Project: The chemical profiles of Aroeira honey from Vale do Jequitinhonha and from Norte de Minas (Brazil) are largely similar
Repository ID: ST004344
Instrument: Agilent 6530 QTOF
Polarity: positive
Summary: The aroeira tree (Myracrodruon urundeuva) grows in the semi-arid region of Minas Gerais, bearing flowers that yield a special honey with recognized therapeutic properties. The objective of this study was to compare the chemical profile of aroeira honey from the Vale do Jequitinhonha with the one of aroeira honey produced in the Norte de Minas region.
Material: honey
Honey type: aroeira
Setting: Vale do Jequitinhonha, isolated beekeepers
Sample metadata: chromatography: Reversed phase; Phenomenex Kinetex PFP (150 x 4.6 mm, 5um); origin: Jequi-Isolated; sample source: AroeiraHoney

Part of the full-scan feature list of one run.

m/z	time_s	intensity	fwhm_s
234.203	710	1.3e3	3
111.087	710	1.2e3	10
210.121	710	1.2e3	6
191.104	710	3.4e3	4
181.120	710	3.2e3	4
123.078	710	1.6e3	12
265.019	710	1.6e3	5
210.146	710	1.5e3	5
361.217	710	1.5e3	11
316.116	711	3.9e3	4
291.194	711	3.7e3	9
246.205	711	2.9e3	5
445.795	711	2.5e3	84
265.101	711	1.8e3	6
163.112	711	1.7e3	7
235.091	711	1.4e3	8
281.040	711	1.3e3	11
149.094	711	1.3e3	5
269.100	711	1.2e3	4
136.020	711	1.1e3	10
114.089	711	1.0e3	14
243.153	711	2.5e3	6
425.218	711	1.2e3	4
195.063	711	1.1e3	4
269.126	711	9.8e2	4
264.100	712	4.1e3	4
428.229	712	2.6e3	5
441.299	712	1.4e3	4
282.112	712	1.3e3	6
162.110	712	1.2e3	7
287.140	712	1.2e3	5
139.072	712	1.1e3	3
394.298	712	1.1e3	26
261.129	712	1.1e3	7
341.262	712	1.1e3	15
151.073	712	1.5e3	11
579.293	712	1.3e3	4
270.145	712	1.1e3	7
277.136	712	1.1e3	8
195.134	712	1.1e3	4
105.031	712	1.0e3	6
116.974	712	1.0e3	13
329.170	713	3.1e3	20
454.200	713	2.3e3	4
275.117	713	1.8e3	5
412.172	713	1.5e3	5
265.105	713	1.4e3	6
245.075	713	1.4e3	13
289.121	713	1.2e3	3
160.988	713	1.1e3	7
179.140	713	1.0e3	4
576.322	713	9.7e2	4
365.113	713	2.9e3	12
244.939	713	2.1e3	27
257.106	713	1.9e3	3
477.818	713	1.3e3	7
144.099	713	1.1e3	8
223.128	713	1.1e3	6
309.200	713	9.8e2	6
213.146	714	3.1e3	7
581.277	714	2.3e3	5
273.177	714	2.0e3	6
943.993	714	2.0e3	18
137.096	714	1.1e3	6
335.143	714	1.0e3	4
253.139	714	4.4e3	8
279.157	714	1.7e3	22
405.107	714	1.5e3	4
193.155	714	1.3e3	10
179.067	714	1.2e3	14
381.080	714	1.1e3	7
293.174	714	1.1e3	5
277.179	714	1.0e3	6
170.994	715	1.4e3	14
228.099	715	1.3e3	3
201.014	715	1.1e3	9
421.073	715	1.0e3	5
129.100	715	2.0e3	30
241.943	715	1.7e3	18
223.093	715	1.6e3	9
287.144	715	1.2e3	8
136.073	715	1.1e3	7
217.104	715	1.1e3	8
337.156	715	1.1e3	4
191.103	715	1.1e3	13
127.021	715	1.0e3	6
333.158	716	3.9e3	3
158.152	716	3.6e3	34
337.116	716	2.9e3	5
118.084	716	2.7e3	29
163.110	716	1.1e3	3
162.111	716	1.0e3	7
446.796	716	1.0e3	4
133.064	716	1.0e3	6
279.061	716	1.9e3	6
331.106	716	1.6e3	20
352.097	716	1.3e3	12
137.964	716	1.2e3	8
216.978	716	1.2e3	16
150.123	716	1.1e3	4
116.929	716	1.1e3	12
289.125	716	9.7e2	6
249.108	717	3.3e3	4
455.179	717	3.0e3	6
525.257	717	2.1e3	4
441.172	717	1.8e3	5
315.110	717	1.4e3	2
209.081	717	1.3e3	4
281.171	717	1.2e3	14
391.165	717	1.0e3	4
249.042	717	9.7e2	6
348.121	717	2.4e3	14
449.789	717	1.8e3	27
207.099	717	1.5e3	6
303.140	717	1.4e3	4
421.206	717	1.2e3	9
109.026	717	1.2e3	6
119.084	717	1.2e3	31
347.187	717	1.1e3	4
281.044	717	1.1e3	5
265.142	718	3.4e3	5
265.023	718	1.5e3	13
363.111	718	1.4e3	6
123.078	718	1.2e3	3
212.140	718	1.0e3	7
129.067	718	9.7e2	4
405.244	718	3.3e3	9
176.983	718	1.9e3	4
348.084	718	1.7e3	18
120.080	718	1.6e3	9
325.270	718	1.5e3	11
123.115	718	1.3e3	8
363.167	718	1.2e3	12
396.181	718	1.2e3	4
427.143	718	1.2e3	12
153.088	718	1.0e3	7
141.954	718	9.7e2	11
220.110	719	2.7e3	4
148.034	719	1.6e3	4
163.073	719	1.4e3	5
285.129	719	1.2e3	5
118.064	719	1.2e3	6
135.080	719	1.2e3	6
251.160	719	1.1e3	7
153.130	719	1.0e3	3
243.117	719	1.0e3	8
297.108	719	4.6e3	4
149.058	719	3.5e3	8
161.057	719	2.2e3	18
397.138	719	1.9e3	4
361.096	719	1.5e3	7
477.821	719	1.3e3	9
133.048	719	1.3e3	10
150.127	719	1.1e3	5
267.152	719	1.1e3	9
257.114	720	2.5e3	6
136.110	720	1.5e3	8
167.032	720	1.4e3	8
127.073	720	1.3e3	13
221.115	720	1.3e3	15
303.146	720	1.2e3	5
381.144	720	2.5e3	69
273.130	720	2.1e3	4
353.301	720	1.7e3	41
159.082	720	1.7e3	27
314.126	720	1.6e3	7
200.107	720	1.5e3	9
393.142	720	1.2e3	5
401.160	720	1.2e3	4
450.242	721	2.7e3	5
313.123	721	2.6e3	6
118.915	721	2.0e3	17
273.169	721	1.6e3	4
287.146	721	1.3e3	5
244.943	721	1.1e3	5
102.090	721	1.1e3	3
445.199	721	1.0e3	6
353.240	721	2.3e3	5
141.957	721	1.3e3	10
428.160	721	1.3e3	6
457.187	721	1.1e3	6
136.045	721	1.0e3	5
281.045	721	1.0e3	6
299.155	721	1.0e3	15
320.086	722	1.7e3	3
223.131	722	1.5e3	6
369.150	722	1.3e3	7
336.106	722	1.1e3	8
341.149	722	1.1e3	4
293.176	723	1.2e3	6
239.088	723	1.2e3	7
307.188	724	1.0e3	7
302.145	724	3.4e3	5
112.956	724	1.4e3	4
315.153	724	1.1e3	4
171.101	725	2.5e3	6
197.079	725	2.3e3	5
299.089	725	2.2e3	4
145.049	725	1.7e3	5
139.963	725	1.6e3	5
